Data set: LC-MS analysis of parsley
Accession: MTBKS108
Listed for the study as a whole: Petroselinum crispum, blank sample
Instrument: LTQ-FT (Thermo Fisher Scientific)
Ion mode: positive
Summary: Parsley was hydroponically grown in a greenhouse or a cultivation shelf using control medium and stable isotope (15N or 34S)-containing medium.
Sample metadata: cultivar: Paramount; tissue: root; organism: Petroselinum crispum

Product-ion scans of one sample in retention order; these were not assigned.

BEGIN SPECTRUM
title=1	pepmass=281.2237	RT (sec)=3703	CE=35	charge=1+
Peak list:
82.9683 [34]
85.0278 [586]
95.0864 [52]
97.0983 [35]
100.9703 [34]
108.9918 [82]
123.1057 [66]
126.9914 [17]
179.1231 [217]
197.1202 [999]
263.2688 [131]
END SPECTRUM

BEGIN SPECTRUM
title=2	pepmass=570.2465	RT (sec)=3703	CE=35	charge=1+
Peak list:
181.0711 [34]
273.1317 [17]
275.2390 [25]
277.2270 [32]
293.2704 [15]
311.2104 [20]
317.3291 [32]
335.1229 [16]
403.2275 [57]
404.2102 [20]
405.3253 [55]
406.3280 [14]
421.2837 [999]
422.3119 [226]
439.2024 [129]
440.1585 [19]
475.4128 [31]
493.2717 [75]
494.3315 [21]
507.3744 [18]
551.3371 [304]
552.3821 [71]
END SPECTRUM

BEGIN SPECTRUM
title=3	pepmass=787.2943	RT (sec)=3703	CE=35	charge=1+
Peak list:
259.0983 [43]
277.1058 [412]
278.2740 [53]
345.1508 [39]
363.1614 [192]
380.3324 [74]
381.1871 [999]
382.2034 [141]
423.2697 [35]
447.2684 [36]
492.4155 [54]
493.2637 [732]
494.2109 [136]
511.2155 [934]
512.3077 [158]
553.3619 [36]
639.3815 [42]
657.3790 [602]
658.3349 [167]
743.4692 [67]
769.3852 [355]
770.4558 [142]
END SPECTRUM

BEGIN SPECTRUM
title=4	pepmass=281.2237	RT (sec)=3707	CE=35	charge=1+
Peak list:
81.0595 [13]
83.0532 [44]
84.9113 [631]
94.9732 [86]
97.0933 [48]
101.0303 [29]
109.0510 [83]
115.1273 [15]
123.0697 [76]
126.9736 [25]
179.1899 [197]
197.1231 [999]
263.2268 [150]
END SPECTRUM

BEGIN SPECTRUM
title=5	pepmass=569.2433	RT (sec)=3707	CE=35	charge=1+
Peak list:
181.0766 [60]
217.0588 [21]
235.1010 [25]
273.2384 [45]
275.3181 [56]
277.2064 [43]
311.0939 [33]
317.2045 [66]
403.2760 [149]
404.3767 [54]
405.3290 [106]
406.3145 [24]
421.2778 [999]
422.3024 [245]
439.2017 [170]
440.2310 [29]
475.2936 [92]
493.2568 [82]
494.2869 [30]
505.3489 [22]
551.3085 [652]
552.4358 [166]
END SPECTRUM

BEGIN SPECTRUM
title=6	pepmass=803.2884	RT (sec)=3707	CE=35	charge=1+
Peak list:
551.4025 [15]
578.5933 [21]
579.4234 [128]
596.4348 [16]
597.3725 [54]
654.4311 [179]
655.4027 [999]
656.3980 [16]
672.3204 [138]
673.3678 [437]
709.3706 [21]
726.2889 [27]
727.3690 [105]
784.4202 [15]
785.4412 [69]
END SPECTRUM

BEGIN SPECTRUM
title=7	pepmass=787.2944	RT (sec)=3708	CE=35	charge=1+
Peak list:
259.1843 [48]
276.2746 [54]
277.2508 [386]
329.1801 [54]
345.2195 [40]
363.1547 [269]
380.3253 [312]
381.2045 [999]
423.3777 [59]
447.2844 [41]
492.3022 [198]
493.2623 [761]
510.1328 [241]
511.2665 [920]
581.3669 [41]
639.4301 [149]
656.4320 [200]
657.4263 [630]
711.4149 [62]
743.5531 [43]
768.5842 [159]
769.4253 [329]
END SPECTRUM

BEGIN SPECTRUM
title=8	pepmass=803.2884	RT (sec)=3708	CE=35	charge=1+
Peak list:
579.3235 [105]
580.3964 [33]
597.2571 [51]
598.3251 [14]
655.3864 [999]
656.3867 [249]
673.3333 [484]
674.3200 [103]
709.2393 [15]
727.3093 [100]
728.3105 [23]
785.3660 [71]
786.4890 [25]
END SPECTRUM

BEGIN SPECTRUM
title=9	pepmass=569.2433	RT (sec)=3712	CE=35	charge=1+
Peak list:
163.0549 [38]
181.0862 [78]
235.1039 [59]
241.2220 [43]
273.2023 [96]
275.2206 [110]
277.2089 [63]
293.2047 [33]
317.2229 [107]
403.2791 [230]
404.3237 [56]
405.2825 [206]
406.3455 [39]
421.3046 [347]
422.3185 [68]
439.0791 [62]
475.3137 [152]
493.2776 [46]
507.4195 [36]
523.3698 [35]
551.3284 [999]
552.3052 [227]
END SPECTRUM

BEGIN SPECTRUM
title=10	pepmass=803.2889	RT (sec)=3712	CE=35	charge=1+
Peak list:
551.3563 [18]
579.3178 [124]
597.3806 [54]
654.5928 [179]
655.4011 [999]
656.5526 [15]
672.8254 [170]
673.4306 [300]
709.5805 [12]
726.4227 [12]
727.4066 [96]
784.5798 [11]
785.4330 [54]
END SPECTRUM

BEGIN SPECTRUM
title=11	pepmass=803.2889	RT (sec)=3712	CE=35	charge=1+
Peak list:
579.2839 [112]
580.3607 [29]
597.2970 [42]
598.4143 [11]
655.4000 [999]
656.3728 [215]
673.3203 [447]
674.3237 [82]
709.3331 [17]
727.3242 [88]
728.3615 [19]
785.3583 [64]
786.4025 [15]
END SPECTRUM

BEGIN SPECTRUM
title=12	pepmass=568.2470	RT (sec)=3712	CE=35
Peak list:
180.0161 [37]
273.2458 [95]
275.1659 [87]
276.2098 [59]
316.3132 [45]
317.2617 [61]
402.2952 [171]
403.3534 [78]
404.3059 [72]
405.3264 [114]
419.1559 [49]
420.3109 [207]
421.3743 [90]
437.1783 [59]
438.2272 [38]
474.4158 [81]
475.3651 [55]
492.4001 [37]
506.4474 [35]
522.1721 [43]
532.3715 [31]
550.2183 [999]
END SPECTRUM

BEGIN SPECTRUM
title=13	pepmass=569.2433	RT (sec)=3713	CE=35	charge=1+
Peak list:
180.9417 [70]
273.2341 [50]
274.3279 [54]
275.2281 [92]
276.1449 [65]
277.2432 [127]
318.2564 [75]
319.2078 [67]
403.4729 [60]
404.3426 [110]
405.3232 [237]
406.2943 [133]
407.2545 [178]
421.2313 [67]
422.3348 [174]
423.3124 [316]
476.5031 [72]
477.4594 [154]
507.3297 [52]
535.3835 [68]
552.3352 [413]
553.3104 [999]
END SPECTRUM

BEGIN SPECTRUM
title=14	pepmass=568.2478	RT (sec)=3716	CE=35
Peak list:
179.9692 [54]
234.0450 [52]
241.1920 [57]
273.0889 [93]
275.2049 [112]
276.1523 [62]
316.2642 [36]
317.2073 [80]
402.2639 [228]
403.3334 [80]
404.3693 [45]
405.3022 [116]
420.3090 [230]
421.3751 [94]
438.2999 [32]
474.3989 [140]
475.3691 [60]
504.3983 [31]
522.2608 [30]
532.4099 [38]
549.7006 [140]
550.3434 [999]
END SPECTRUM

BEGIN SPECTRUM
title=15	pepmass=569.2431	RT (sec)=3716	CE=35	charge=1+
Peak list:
181.0735 [98]
235.0911 [46]
274.2286 [54]
275.1986 [74]
276.2042 [79]
277.1566 [132]
317.3541 [42]
318.2435 [110]
319.2389 [67]
403.4933 [83]
404.3409 [185]
405.2628 [201]
406.2820 [152]
407.3184 [87]
421.2029 [75]
422.2861 [228]
423.2631 [162]
440.1551 [52]
476.2448 [163]
477.3363 [106]
552.3154 [999]
553.4304 [647]
END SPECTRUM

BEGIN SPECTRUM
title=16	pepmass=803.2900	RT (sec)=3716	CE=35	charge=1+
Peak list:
493.3178 [11]
551.2979 [14]
569.3615 [15]
579.3259 [143]
597.2863 [53]
654.6010 [188]
655.4152 [999]
656.4809 [12]
672.4775 [74]
673.3575 [435]
709.2747 [13]
726.8852 [36]
727.5262 [70]
785.4221 [77]
END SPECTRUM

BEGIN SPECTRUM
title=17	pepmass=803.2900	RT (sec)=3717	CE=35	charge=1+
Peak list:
579.3181 [100]
580.3597 [32]
597.2456 [44]
598.3287 [14]
655.3621 [999]
656.3611 [266]
673.3242 [477]
674.3517 [112]
709.2521 [16]
727.3359 [94]
728.3760 [28]
785.3751 [54]
786.4976 [19]
END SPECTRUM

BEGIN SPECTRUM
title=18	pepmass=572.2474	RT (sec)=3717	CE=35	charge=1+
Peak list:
183.0667 [54]
275.1813 [73]
276.2548 [39]
277.1277 [92]
278.1196 [32]
319.3207 [78]
403.2943 [40]
404.2540 [39]
405.3077 [232]
406.3532 [98]
407.2630 [145]
408.2731 [37]
421.3021 [30]
422.4406 [64]
423.3129 [240]
424.3584 [58]
441.0860 [38]
477.3135 [134]
478.3859 [37]
535.3249 [30]
553.3141 [999]
554.3203 [283]
END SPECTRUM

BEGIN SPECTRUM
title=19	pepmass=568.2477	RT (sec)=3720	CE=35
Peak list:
180.0805 [60]
181.0932 [34]
234.1118 [67]
241.1038 [44]
273.2064 [91]
275.1458 [111]
276.2006 [69]
292.2188 [28]
316.2490 [59]
317.2867 [69]
402.2921 [153]
403.3023 [109]
404.2758 [54]
405.3399 [124]
420.2278 [173]
421.3941 [91]
474.3518 [80]
475.3504 [40]
492.2913 [32]
504.4009 [38]
506.2737 [44]
550.2239 [999]
END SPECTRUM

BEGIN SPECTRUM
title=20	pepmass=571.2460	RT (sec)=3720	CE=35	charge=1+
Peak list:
181.0489 [73]
235.0279 [36]
274.1298 [68]
275.1978 [55]
276.1918 [71]
277.1364 [100]
278.1492 [38]
317.3653 [58]
318.2997 [67]
403.2849 [45]
404.2628 [213]
405.3359 [114]
406.3237 [151]
407.3030 [56]
421.2794 [63]
422.3262 [229]
423.3940 [87]
440.2040 [40]
476.3367 [129]
477.4384 [53]
552.3394 [999]
553.3558 [325]
END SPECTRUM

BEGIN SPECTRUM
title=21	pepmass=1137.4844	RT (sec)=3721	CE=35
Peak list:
663.1516 [999]
1007.4041 [815]
1101.7534 [740]
1105.8207 [526]
END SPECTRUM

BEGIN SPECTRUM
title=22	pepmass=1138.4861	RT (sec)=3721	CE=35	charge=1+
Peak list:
371.4385 [36]
390.0164 [52]
401.4190 [38]
421.2480 [31]
519.4747 [51]
523.3928 [31]
551.3399 [84]
569.2361 [999]
569.8518 [26]
643.4012 [42]
655.5675 [106]
809.1528 [47]
896.3480 [61]
933.3444 [25]
989.4897 [74]
990.7267 [82]
1007.5060 [93]
1008.8352 [45]
1075.6512 [30]
1101.2452 [32]
1103.2327 [28]
1119.1729 [27]
END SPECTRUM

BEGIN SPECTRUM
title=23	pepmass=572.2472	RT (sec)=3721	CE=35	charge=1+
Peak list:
237.0568 [46]
242.2927 [44]
275.2024 [97]
277.2095 [99]
278.1588 [53]
319.2744 [83]
320.2115 [66]
404.4739 [53]
405.2963 [201]
406.3516 [184]
407.3239 [161]
408.3671 [65]
422.7418 [122]
423.3844 [224]
424.3170 [93]
441.0276 [79]
477.3533 [118]
478.3781 [113]
508.5746 [43]
536.3975 [46]
553.3251 [999]
554.3840 [670]
END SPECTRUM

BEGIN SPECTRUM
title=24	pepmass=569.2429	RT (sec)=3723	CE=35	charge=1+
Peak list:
180.9332 [105]
217.0927 [46]
235.0866 [68]
241.1994 [56]
273.2102 [114]
275.2212 [113]
277.0993 [82]
293.1803 [40]
317.3034 [98]
319.3320 [34]
403.1879 [279]
405.2967 [225]
420.2668 [31]
421.2946 [275]
439.1740 [37]
475.3563 [172]
493.2654 [34]
507.3001 [48]
523.3854 [33]
533.4094 [54]
550.5059 [175]
551.3164 [999]
END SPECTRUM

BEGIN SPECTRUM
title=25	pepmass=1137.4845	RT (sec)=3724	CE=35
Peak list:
402.2386 [999]
553.0425 [266]
699.7115 [754]
827.3497 [567]
904.3157 [736]
985.2974 [491]
1006.8303 [327]
END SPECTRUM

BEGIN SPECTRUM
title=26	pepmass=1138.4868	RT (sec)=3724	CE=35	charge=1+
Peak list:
551.4735 [56]
569.3296 [229]
827.6504 [114]
828.5251 [111]
972.1304 [77]
1007.6172 [999]
1008.5942 [829]
1052.7921 [304]
1119.8018 [125]
1120.6526 [70]
END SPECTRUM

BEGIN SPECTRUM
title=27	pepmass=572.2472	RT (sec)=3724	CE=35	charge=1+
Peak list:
181.0419 [49]
183.0048 [55]
275.2418 [83]
276.2281 [79]
277.2184 [117]
278.1708 [46]
319.2647 [86]
405.2635 [249]
406.2975 [184]
407.2898 [134]
408.2791 [62]
422.3587 [63]
423.2772 [251]
424.2262 [170]
441.1524 [44]
477.3032 [125]
478.3011 [89]
509.5437 [48]
536.4112 [48]
552.6525 [72]
553.3431 [999]
554.4184 [746]
END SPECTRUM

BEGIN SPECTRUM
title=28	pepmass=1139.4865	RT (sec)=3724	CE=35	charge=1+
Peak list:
375.0020 [69]
403.3338 [68]
406.4009 [60]
466.0671 [32]
467.1047 [37]
551.3756 [62]
552.3215 [47]
569.2135 [859]
570.3621 [999]
571.1484 [33]
699.7105 [33]
776.9753 [23]
824.5277 [92]
827.3577 [39]
828.6115 [83]
946.1313 [30]
968.3218 [33]
1006.7217 [58]
1008.3773 [221]
1009.5627 [68]
1076.8568 [33]
1102.3521 [34]
END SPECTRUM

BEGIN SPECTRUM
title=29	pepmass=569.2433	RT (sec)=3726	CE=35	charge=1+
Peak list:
162.9892 [41]
180.9857 [102]
217.1080 [49]
235.1726 [54]
241.1798 [53]
273.1374 [104]
275.1832 [120]
277.1349 [60]
293.2323 [43]
317.2198 [121]
319.2086 [34]
387.3300 [39]
403.2629 [263]
405.3016 [223]
421.3839 [267]
475.2555 [180]
493.3662 [43]
507.3679 [50]
523.2502 [53]
533.4744 [44]
550.4069 [160]
551.3609 [999]
END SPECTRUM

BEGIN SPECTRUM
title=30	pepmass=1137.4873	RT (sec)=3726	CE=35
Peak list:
361.3266 [343]
663.4002 [336]
729.7706 [999]
851.8405 [697]
989.7671 [789]
1092.6025 [582]
1137.4808 [863]
END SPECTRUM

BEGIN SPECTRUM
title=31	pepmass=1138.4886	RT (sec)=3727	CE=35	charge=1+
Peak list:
682.8243 [250]
827.6677 [592]
828.5432 [266]
844.6627 [166]
989.8134 [286]
1007.5686 [999]
1008.6210 [816]
1075.5618 [533]
1119.6379 [113]
END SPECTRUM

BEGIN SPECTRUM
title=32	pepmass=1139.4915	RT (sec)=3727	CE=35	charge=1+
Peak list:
404.3646 [22]
405.3163 [49]
421.3284 [38]
476.4421 [30]
479.2434 [23]
505.0875 [33]
533.1866 [20]
551.6199 [91]
552.6823 [59]
569.1764 [999]
570.3346 [994]
571.2893 [31]
651.6958 [22]
786.5010 [30]
846.4004 [32]
937.3059 [22]
971.4010 [22]
990.0791 [41]
1007.9905 [85]
1008.6957 [62]
1094.3055 [25]
1120.6453 [98]
END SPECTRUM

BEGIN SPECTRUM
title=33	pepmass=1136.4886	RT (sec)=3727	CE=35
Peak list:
916.4274 [437]
1059.2850 [431]
1103.8093 [999]
END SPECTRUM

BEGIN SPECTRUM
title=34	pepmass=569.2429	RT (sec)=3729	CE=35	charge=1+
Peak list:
162.9852 [28]
181.0829 [73]
217.1348 [47]
235.1095 [41]
241.2314 [56]
273.2382 [91]
275.1874 [116]
277.0832 [64]
293.2252 [31]
317.2158 [125]
319.2659 [29]
387.3401 [29]
402.4931 [41]
403.2961 [229]
405.3653 [178]
420.4191 [27]
421.2942 [220]
475.3407 [140]
507.3907 [35]
523.2707 [32]
533.4352 [44]
551.2306 [999]
END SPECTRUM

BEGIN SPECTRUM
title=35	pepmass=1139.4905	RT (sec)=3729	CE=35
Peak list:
374.4376 [18]
403.2527 [11]
405.3021 [36]
406.2729 [37]
408.3473 [26]
422.5052 [16]
432.4619 [28]
551.4536 [117]
552.2906 [52]
569.2318 [785]
570.3364 [999]
571.1687 [50]
578.4813 [14]
698.7576 [24]
838.5273 [15]
880.6506 [28]
916.5726 [12]
956.8225 [31]
990.9941 [27]
1008.5406 [85]
1094.3003 [27]
1120.7932 [42]
END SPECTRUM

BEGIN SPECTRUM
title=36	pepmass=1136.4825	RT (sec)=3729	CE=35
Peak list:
907.5375 [999]
END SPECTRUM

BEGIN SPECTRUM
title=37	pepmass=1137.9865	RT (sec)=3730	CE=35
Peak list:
569.4296 [128]
605.2189 [94]
658.5310 [77]
678.8209 [72]
679.5909 [581]
715.6206 [187]
989.5200 [667]
1007.1266 [262]
1007.8282 [999]
1120.8760 [313]
END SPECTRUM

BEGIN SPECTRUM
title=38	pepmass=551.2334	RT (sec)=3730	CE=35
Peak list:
259.0707 [60]
275.1727 [171]
281.1390 [78]
293.1234 [105]
317.2407 [95]
319.3172 [96]
359.2885 [94]
371.3356 [110]
375.3566 [91]
387.3070 [161]
403.2533 [801]
405.2039 [999]
417.2805 [89]
421.3447 [310]
447.2849 [386]
475.2968 [526]
493.2770 [199]
505.3409 [383]
507.3992 [263]
523.3887 [143]
532.7173 [63]
533.3582 [438]
END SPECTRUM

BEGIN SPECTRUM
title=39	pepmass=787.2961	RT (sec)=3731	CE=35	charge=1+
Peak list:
259.1740 [26]
277.1689 [174]
345.1778 [20]
363.2393 [49]
380.3104 [82]
381.3077 [303]
423.3482 [38]
492.1840 [54]
493.2839 [229]
510.4269 [82]
511.2885 [289]
528.3096 [59]
529.3411 [243]
553.3328 [29]
581.3996 [64]
639.3788 [107]
656.5427 [313]
657.3783 [999]
710.3497 [18]
711.3527 [83]
768.6376 [56]
769.4442 [201]
END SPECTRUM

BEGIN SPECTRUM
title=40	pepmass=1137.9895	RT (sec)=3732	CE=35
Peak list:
569.1083 [305]
637.5530 [715]
695.5103 [631]
715.6407 [999]
735.8678 [386]
1007.1355 [258]
END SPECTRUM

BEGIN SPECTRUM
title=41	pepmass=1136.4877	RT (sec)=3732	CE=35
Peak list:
657.5508 [691]
834.2791 [653]
1118.4504 [999]
END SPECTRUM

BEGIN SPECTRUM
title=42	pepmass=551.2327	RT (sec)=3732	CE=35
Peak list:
259.2459 [89]
275.1653 [179]
281.1149 [142]
293.2111 [96]
317.3575 [89]
319.2957 [122]
371.3281 [115]
387.3683 [130]
403.2355 [897]
404.4946 [160]
405.3187 [999]
417.3249 [117]
421.2369 [400]
447.3219 [330]
474.8404 [117]
475.4492 [493]
493.3698 [268]
505.3698 [378]
507.4573 [372]
523.3046 [188]
532.5882 [98]
533.3870 [514]
END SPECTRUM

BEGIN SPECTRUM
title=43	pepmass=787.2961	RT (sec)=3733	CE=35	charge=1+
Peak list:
259.2248 [14]
277.1530 [125]
363.1857 [55]
381.1939 [254]
382.3150 [26]
423.3177 [26]
493.2666 [203]
494.3745 [34]
510.2622 [16]
511.2921 [268]
512.3003 [39]
529.3359 [189]
530.4833 [31]
553.5180 [24]
581.3602 [54]
639.3611 [85]
640.4562 [20]
657.3647 [999]
658.3806 [158]
711.3673 [48]
769.4257 [189]
770.4973 [62]
END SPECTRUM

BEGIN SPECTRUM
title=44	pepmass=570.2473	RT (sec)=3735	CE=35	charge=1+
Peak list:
162.9205 [41]
180.8987 [80]
217.0846 [35]
235.1822 [42]
241.1262 [69]
273.2141 [140]
275.2430 [105]
277.1958 [51]
293.1996 [39]
317.3179 [78]
403.2565 [291]
404.2720 [70]
405.3056 [182]
406.3357 [84]
421.2617 [263]
422.2369 [85]
439.1829 [52]
475.3537 [161]
476.4114 [54]
507.4429 [41]
551.2966 [999]
552.3625 [366]
END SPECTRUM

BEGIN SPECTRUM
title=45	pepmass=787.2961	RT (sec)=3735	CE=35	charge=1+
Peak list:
276.0626 [17]
277.1971 [160]
363.2549 [44]
380.1665 [51]
381.2726 [260]
423.4641 [22]
492.2482 [51]
493.2467 [181]
510.1884 [58]
511.2680 [240]
528.3890 [49]
529.4446 [189]
553.2933 [30]
581.3129 [69]
639.3849 [87]
656.4841 [204]
657.3987 [999]
658.4807 [16]
710.6123 [17]
711.5300 [45]
768.5656 [51]
769.4465 [156]
END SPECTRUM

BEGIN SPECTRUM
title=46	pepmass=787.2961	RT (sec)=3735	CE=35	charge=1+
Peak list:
277.1367 [162]
278.1708 [23]
363.1441 [64]
380.4574 [30]
381.2221 [287]
382.2860 [42]
423.4789 [30]
493.2872 [207]
494.3088 [39]
511.2368 [333]
512.2323 [63]
529.3684 [196]
530.4631 [49]
553.3889 [25]
581.3376 [53]
639.3954 [77]
640.5187 [28]
657.3771 [999]
658.3566 [296]
711.4445 [49]
769.4496 [190]
770.4820 [81]
END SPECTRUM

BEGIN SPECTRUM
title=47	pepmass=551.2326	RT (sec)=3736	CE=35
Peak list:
275.1100 [197]
281.1449 [121]
293.2307 [123]
317.2764 [98]
319.2562 [135]
359.4138 [107]
371.2692 [124]
387.3632 [134]
403.2618 [946]
405.3132 [999]
417.3497 [113]
421.3662 [349]
423.2708 [95]
447.4243 [352]
475.2709 [583]
489.3904 [102]
493.3577 [229]
505.3689 [441]
506.3280 [85]
507.4701 [311]
523.3376 [239]
533.2480 [766]
END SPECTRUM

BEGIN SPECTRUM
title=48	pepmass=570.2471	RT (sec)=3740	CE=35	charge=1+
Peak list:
181.0167 [95]
217.0854 [39]
235.1347 [69]
241.2648 [40]
273.1599 [104]
275.1710 [112]
277.2147 [56]
317.2370 [138]
387.3169 [39]
403.2557 [229]
404.3030 [88]
405.2702 [172]
406.3337 [58]
421.2754 [264]
422.3808 [81]
439.0931 [63]
475.3540 [173]
476.3159 [65]
523.3823 [35]
533.3173 [35]
551.3096 [999]
552.3796 [342]
END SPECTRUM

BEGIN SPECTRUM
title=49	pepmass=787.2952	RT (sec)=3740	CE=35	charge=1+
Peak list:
259.2101 [16]
277.2025 [129]
305.1463 [19]
329.1716 [16]
363.2033 [53]
380.2241 [42]
381.3052 [247]
423.2783 [26]
492.1992 [37]
493.2669 [197]
510.4728 [65]
511.2977 [209]
529.2376 [170]
553.3133 [34]
581.4752 [44]
639.3514 [103]
656.6064 [184]
657.3963 [999]
658.5167 [21]
711.4965 [48]
768.5816 [37]
769.4504 [174]
END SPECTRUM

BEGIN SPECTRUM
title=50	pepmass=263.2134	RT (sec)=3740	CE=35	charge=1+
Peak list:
81.0365 [77]
84.9205 [999]
94.9534 [85]
96.9523 [154]
107.0168 [37]
108.9198 [83]
121.1393 [46]
122.9904 [108]
124.9376 [108]
135.1178 [39]
137.0671 [184]
139.1254 [92]
151.1194 [179]
163.0731 [38]
165.1051 [78]
179.0372 [59]
207.1669 [619]
219.2089 [138]
221.2163 [121]
233.2863 [142]
235.2966 [413]
245.1889 [165]
END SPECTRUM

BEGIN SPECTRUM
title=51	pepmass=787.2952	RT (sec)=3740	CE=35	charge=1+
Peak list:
277.1581 [124]
278.1633 [18]
363.1819 [54]
381.1696 [291]
382.2219 [31]
423.2861 [25]
493.1878 [239]
494.3575 [38]
510.5650 [25]
511.3191 [265]
512.4224 [44]
529.3423 [156]
530.3598 [33]
553.3849 [18]
581.3065 [42]
639.3853 [72]
640.4785 [17]
657.3571 [999]
658.3674 [170]
711.3159 [50]
769.4400 [164]
770.4067 [52]
END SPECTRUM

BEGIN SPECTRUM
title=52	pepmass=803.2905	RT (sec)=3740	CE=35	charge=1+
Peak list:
259.1980 [11]
493.3563 [18]
527.3953 [13]
551.3340 [18]
569.1650 [13]
578.2419 [26]
579.3359 [125]
595.2515 [13]
596.3419 [44]
597.3355 [102]
637.4015 [13]
654.3948 [222]
655.3988 [999]
656.4784 [20]
671.3108 [22]
672.3481 [211]
673.3821 [596]
709.3669 [15]
726.4787 [37]
727.4044 [95]
784.4008 [37]
785.3712 [98]
END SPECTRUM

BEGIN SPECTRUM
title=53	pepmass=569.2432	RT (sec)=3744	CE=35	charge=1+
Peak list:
163.0181 [33]
181.0130 [99]
217.1403 [34]
235.0149 [58]
241.2435 [41]
273.1676 [92]
275.2484 [106]
276.3450 [33]
277.2221 [60]
293.1177 [34]
317.2303 [125]
403.2493 [275]
404.3218 [66]
405.2692 [204]
406.3053 [50]
421.2903 [254]
422.3047 [74]
439.1125 [51]
475.3293 [165]
493.2476 [41]
551.2604 [999]
552.3178 [254]
END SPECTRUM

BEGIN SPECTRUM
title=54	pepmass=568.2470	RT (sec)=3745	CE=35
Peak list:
180.1008 [56]
234.0951 [32]
241.1540 [41]
273.1653 [91]
275.1754 [108]
276.1649 [44]
316.3222 [33]
317.3121 [84]
402.2415 [145]
403.2840 [73]
404.4771 [74]
405.2892 [94]
419.4517 [38]
420.3325 [181]
421.3323 [83]
474.3130 [97]
491.4324 [34]
492.2641 [34]
506.3992 [50]
522.4550 [41]
532.4313 [47]
550.2084 [999]
END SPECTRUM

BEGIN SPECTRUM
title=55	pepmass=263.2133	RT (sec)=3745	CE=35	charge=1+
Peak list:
81.0290 [38]
84.9042 [999]
95.0059 [97]
97.0812 [149]
106.9957 [36]
108.9833 [63]
111.0728 [39]
121.0911 [34]
123.0123 [112]
124.9776 [130]
135.0514 [51]
137.0856 [181]
138.9780 [75]
150.9617 [131]
165.1116 [107]
179.1019 [39]
207.1939 [585]
219.2395 [105]
221.2159 [104]
233.2800 [172]
235.2835 [408]
245.1863 [141]
END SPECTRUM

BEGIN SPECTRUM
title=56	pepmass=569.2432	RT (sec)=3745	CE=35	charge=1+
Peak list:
181.0733 [50]
183.0153 [37]
241.2060 [42]
273.1649 [52]
275.1155 [76]
276.1877 [38]
277.0671 [115]
318.2990 [75]
319.2755 [71]
404.2166 [189]
405.3036 [248]
406.2589 [99]
407.3325 [136]
421.3536 [87]
422.3542 [210]
423.3661 [199]
476.3301 [108]
477.3076 [170]
509.3339 [46]
535.4566 [51]
552.2426 [659]
553.3751 [999]
END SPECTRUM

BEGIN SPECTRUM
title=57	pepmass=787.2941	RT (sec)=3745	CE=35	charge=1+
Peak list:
277.1768 [102]
329.3300 [74]
363.1105 [51]
381.1910 [215]
382.2939 [25]
423.4060 [24]
457.2923 [44]
493.2803 [157]
494.3556 [24]
511.2473 [250]
512.2852 [38]
529.3776 [106]
553.3798 [26]
581.3090 [47]
587.2662 [32]
639.4119 [87]
640.5884 [24]
657.4008 [999]
658.3783 [218]
711.3588 [40]
769.4146 [151]
770.5091 [57]
END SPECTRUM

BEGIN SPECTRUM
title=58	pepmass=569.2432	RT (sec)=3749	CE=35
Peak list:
162.9647 [34]
181.0920 [75]
216.9828 [38]
235.1281 [67]
241.2290 [61]
273.1556 [107]
275.1569 [145]
277.2271 [73]
293.2341 [42]
317.2936 [128]
402.2299 [27]
403.3625 [277]
404.4871 [42]
405.3089 [205]
421.2937 [249]
439.0197 [57]
475.4410 [164]
505.4805 [28]
507.3644 [43]
533.4393 [36]
550.5222 [184]
551.3216 [999]
END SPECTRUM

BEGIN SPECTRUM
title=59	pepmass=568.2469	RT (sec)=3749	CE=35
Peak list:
180.1136 [60]
234.2135 [45]
241.2600 [52]
273.0924 [100]
275.1844 [136]
276.1133 [55]
316.2367 [51]
317.2179 [86]
402.2501 [188]
403.2341 [96]
404.3724 [81]
405.4022 [120]
419.2693 [60]
420.2629 [248]
421.3010 [114]
438.1787 [56]
474.4099 [122]
475.3880 [51]
491.3618 [82]
492.3826 [77]
549.4980 [185]
550.3294 [999]
END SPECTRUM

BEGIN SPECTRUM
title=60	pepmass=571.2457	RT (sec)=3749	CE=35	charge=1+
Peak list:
180.9546 [60]
183.0115 [38]
217.0884 [36]
275.1259 [90]
276.2692 [65]
277.2793 [112]
295.1464 [41]
318.2403 [38]
319.2932 [61]
403.3552 [40]
404.2364 [120]
405.2409 [198]
406.4876 [113]
407.3831 [166]
422.3700 [116]
423.2607 [216]
441.2622 [67]
476.5251 [62]
477.3314 [104]
495.2864 [54]
552.3379 [423]
553.4156 [999]
END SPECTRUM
